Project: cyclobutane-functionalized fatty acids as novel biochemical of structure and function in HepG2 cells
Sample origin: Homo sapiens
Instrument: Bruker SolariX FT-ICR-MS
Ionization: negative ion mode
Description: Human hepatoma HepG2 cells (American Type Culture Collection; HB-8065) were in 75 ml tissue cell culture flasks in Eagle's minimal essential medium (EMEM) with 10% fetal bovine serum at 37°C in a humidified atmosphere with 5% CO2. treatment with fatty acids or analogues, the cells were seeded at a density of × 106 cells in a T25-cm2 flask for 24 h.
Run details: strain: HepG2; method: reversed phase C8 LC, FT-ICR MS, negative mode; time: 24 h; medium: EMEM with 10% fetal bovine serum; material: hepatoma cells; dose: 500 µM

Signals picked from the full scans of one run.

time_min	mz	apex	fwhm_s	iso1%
23.41	850.536	1.1e5	8	-
23.41	805.558	9.0e4	10	-
23.47	671.067	1.1e5	38	-
23.48	879.535	1.2e5	9	-
23.48	827.080	1.0e5	11	-
23.50	857.651	7.5e4	6	-
23.51	745.484	1.3e5	8	-
23.51	829.521	1.2e5	7	-
23.51	830.569	8.7e4	14	-
23.54	908.551	1.2e5	9	-
23.54	704.471	1.2e5	9	-
23.56	834.542	1.2e5	5	-
23.59	831.637	8.0e4	15	-
23.63	777.529	1.3e5	12	-
23.64	876.527	9.6e4	7	-
23.66	689.461	1.1e5	18	-
23.69	285.851	9.6e4	9	-
23.70	981.098	1.0e5	14	-
23.72	872.577	9.2e4	6	-
23.75	297.277	9.3e4	9	-
23.76	805.559	9.2e4	6	-
23.82	653.486	1.2e5	11	-
23.84	827.082	1.0e5	13	-
23.85	803.543	1.2e5	8	-
23.85	723.484	9.4e4	28	-
23.87	734.459	1.2e5	6	-
23.87	268.874	6.1e4	10	-
23.91	831.637	1.0e5	6	-
23.93	834.541	8.7e4	7	-
23.93	857.653	7.9e4	11	-
24.00	859.667	1.1e5	13	-
24.02	297.278	1.1e5	26	-
24.03	834.556	1.2e5	14	-
24.08	715.476	9.4e4	6	-
24.09	689.461	1.0e5	11	-
24.11	681.516	1.0e5	11	-
24.11	723.484	9.4e4	17	-
24.14	858.597	8.1e4	6	-
24.15	984.561	1.2e5	12	-
24.17	268.874	6.0e4	12	-
24.20	805.558	1.3e5	30	-
24.24	719.488	9.4e4	9	-
24.26	876.550	1.3e5	22	-
24.27	827.542	9.1e4	11	-
24.27	262.198	8.7e4	12	-
24.29	808.492	1.2e5	16	-
24.30	554.469	1.1e5	13	-
24.32	649.887	9.5e4	5	-
24.32	796.487	7.9e4	8	-
24.33	286.523	9.3e4	9	-
24.35	795.494	1.1e5	10	-
24.36	799.529	1.2e5	13	-
24.38	809.498	1.1e5	12	-
24.38	245.506	7.6e4	11	-
24.41	736.458	1.0e5	4	-
24.44	660.447	9.1e4	12	-
24.47	885.462	1.1e5	7	-
24.50	278.523	7.3e4	10	-
24.50	177.120	7.0e4	4	-
24.51	442.768	7.4e4	5	-
24.53	722.480	7.6e4	5	-
24.54	808.492	9.1e4	12	-
24.55	850.587	7.7e4	4	-
24.57	671.067	1.2e5	54	-
24.57	864.534	1.1e5	7	-
24.58	851.540	1.3e5	14	-
24.60	743.505	1.2e5	6	-
24.60	253.526	6.7e4	8	-
24.64	882.538	1.2e5	13	-
24.67	801.527	1.2e5	31	-
24.67	747.548	9.2e4	5	-
24.69	981.096	1.0e5	11	-
24.75	262.199	9.6e4	13	-
24.76	721.487	9.2e4	7	-
24.78	278.187	7.8e4	13	-
24.82	861.549	1.0e5	5	-
24.82	287.195	9.1e4	8	-
24.84	1038.605	1.1e5	8	-
24.84	811.511	7.4e4	4	-
24.90	748.554	7.5e4	8	-
24.96	263.186	9.1e4	8	-
24.97	685.490	1.3e5	6	-
24.97	711.505	9.2e4	13	-
25.00	822.519	1.2e5	4	-
25.02	956.526	8.8e4	5	-
25.06	1626.998	1.2e5	7	-
25.08	671.452	1.2e5	16	-
25.08	582.488	1.0e5	7	-
25.11	859.668	1.0e5	12	-
25.12	194.176	8.9e4	9	-
25.14	833.588	9.6e4	19	-
25.14	828.545	8.9e4	9	-
25.17	812.514	8.9e4	9	-
25.17	297.277	8.4e4	6	-
25.20	776.504	8.9e4	12	-
25.23	762.486	1.2e5	4	-
25.24	801.529	1.2e5	4	-
25.24	806.475	1.2e5	10	-
25.26	814.574	1.1e5	13	-
25.26	287.867	8.2e4	6	-
